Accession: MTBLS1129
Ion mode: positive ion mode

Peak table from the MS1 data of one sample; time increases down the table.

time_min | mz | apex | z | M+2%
2.52 | 198.941 | 1.2e4 | - | -
2.52 | 120.080 | 5.2e3 | - | -
2.52 | 101.949 | 3.9e3 | - | -
2.52 | 314.151 | 1.2e4 | - | -
2.52 | 585.375 | 1.1e4 | 1 | -
2.52 | 902.492 | 5.1e3 | 1 | -
2.52 | 293.189 | 3.9e3 | - | -
2.53 | 407.219 | 1.1e4 | - | -
2.53 | 662.859 | 7.2e3 | 2 | -
2.53 | 429.203 | 5.2e3 | - | -
2.53 | 411.903 | 5.0e3 | - | -
2.53 | 402.164 | 3.0e4 | 2 | -
2.53 | 490.209 | 2.6e4 | 3 | -
2.53 | 402.414 | 2.6e4 | - | -
2.53 | 488.282 | 2.5e4 | 1 | -
2.53 | 400.134 | 2.4e4 | 2 | -
2.53 | 617.324 | 2.0e4 | 1 | -
2.53 | 388.682 | 2.0e4 | 2 | -
2.53 | 388.932 | 1.9e4 | 2 | -
2.53 | 589.318 | 1.8e4 | 1 | -
2.53 | 803.315 | 1.7e4 | 2 | -
2.53 | 393.429 | 1.7e4 | - | -
2.53 | 795.332 | 1.4e4 | 2 | -
2.53 | 417.243 | 1.4e4 | 1 | -
2.53 | 528.555 | 1.2e4 | 3 | -
2.53 | 548.530 | 1.2e4 | 3 | -
2.53 | 622.292 | 1.1e4 | - | -
2.53 | 765.651 | 1.1e4 | 2 | -
2.53 | 396.672 | 1.0e4 | - | -
2.53 | 442.241 | 9.3e3 | 3 | -
2.53 | 745.386 | 9.2e3 | - | -
2.53 | 842.376 | 8.9e3 | 1 | -
2.53 | 543.206 | 8.8e3 | 3 | -
2.53 | 504.579 | 8.5e3 | 3 | -
2.53 | 267.093 | 8.4e3 | 3 | -
2.53 | 398.171 | 8.0e3 | 2 | -
2.53 | 314.344 | 8.0e3 | - | -
2.53 | 557.252 | 8.0e3 | 2 | -
2.53 | 522.236 | 7.4e3 | - | -
2.53 | 525.233 | 7.4e3 | 3 | -
2.53 | 457.211 | 7.2e3 | - | -
2.53 | 314.544 | 7.1e3 | - | -
2.53 | 398.418 | 7.1e3 | - | -
2.53 | 304.160 | 6.8e3 | - | -
2.53 | 596.319 | 6.4e3 | - | -
2.53 | 528.223 | 6.1e3 | - | -
2.53 | 814.306 | 6.0e3 | 2 | -
2.53 | 396.419 | 6.0e3 | - | -
2.53 | 688.360 | 5.7e3 | 1 | -
2.53 | 406.157 | 5.1e3 | - | -
2.53 | 537.883 | 4.6e3 | - | -
2.53 | 383.191 | 4.3e3 | - | -
2.53 | 541.539 | 4.3e3 | - | -
2.53 | 350.602 | 4.0e3 | 2 | -
2.53 | 402.913 | 3.8e3 | - | -
2.53 | 540.874 | 3.6e3 | - | -
2.54 | 761.310 | 3.0e4 | 1 | 10
2.54 | 530.556 | 1.7e4 | 3 | -
2.54 | 381.160 | 1.0e4 | 2 | -
2.54 | 410.195 | 7.0e3 | - | -
2.54 | 307.643 | 6.1e3 | - | -
2.54 | 411.649 | 5.6e3 | 2 | -
2.54 | 913.413 | 5.4e3 | 1 | -
2.54 | 437.752 | 5.2e3 | 2 | -
2.54 | 419.107 | 5.1e3 | - | -
2.54 | 787.845 | 4.5e3 | 2 | -
2.54 | 792.330 | 3.8e3 | - | -
2.54 | 295.126 | 3.7e3 | - | -
2.54 | 392.147 | 3.7e3 | - | -
2.54 | 409.522 | 2.5e4 | 3 | -
2.54 | 613.780 | 1.2e4 | 2 | -
2.54 | 307.395 | 1.1e4 | 2 | -
2.54 | 397.076 | 6.9e3 | - | -
2.54 | 463.755 | 5.8e3 | - | -
2.54 | 605.793 | 5.1e3 | 2 | -
2.54 | 404.193 | 4.1e3 | 3 | -
2.55 | 690.881 | 2.5e4 | 2 | -
2.55 | 473.574 | 1.5e4 | 3 | -
2.55 | 355.433 | 1.4e4 | 2 | -
2.55 | 263.138 | 1.2e4 | - | -
2.55 | 596.827 | 8.9e3 | - | -
2.55 | 355.684 | 8.9e3 | - | -
2.55 | 691.880 | 6.7e3 | - | -
2.55 | 709.854 | 5.8e3 | 2 | -
2.55 | 560.254 | 5.6e3 | 3 | -
2.55 | 421.901 | 5.6e3 | - | -
2.55 | 422.173 | 5.0e3 | 3 | -
2.55 | 701.870 | 4.9e3 | 2 | -
2.55 | 597.321 | 4.8e3 | - | -
2.55 | 821.403 | 4.4e3 | - | -
2.55 | 486.222 | 4.1e3 | 3 | -
2.56 | 344.227 | 1.6e4 | 1 | -
2.56 | 471.219 | 9.9e3 | 2 | -
2.56 | 588.781 | 3.7e3 | - | -
2.56 | 327.200 | 2.3e4 | 1 | -
2.56 | 333.803 | 9.5e3 | 3 | -
2.56 | 632.341 | 5.7e3 | 2 | -
2.56 | 520.251 | 4.4e3 | - | -
2.57 | 519.248 | 8.8e3 | 2 | -
2.57 | 500.195 | 8.0e3 | 2 | -
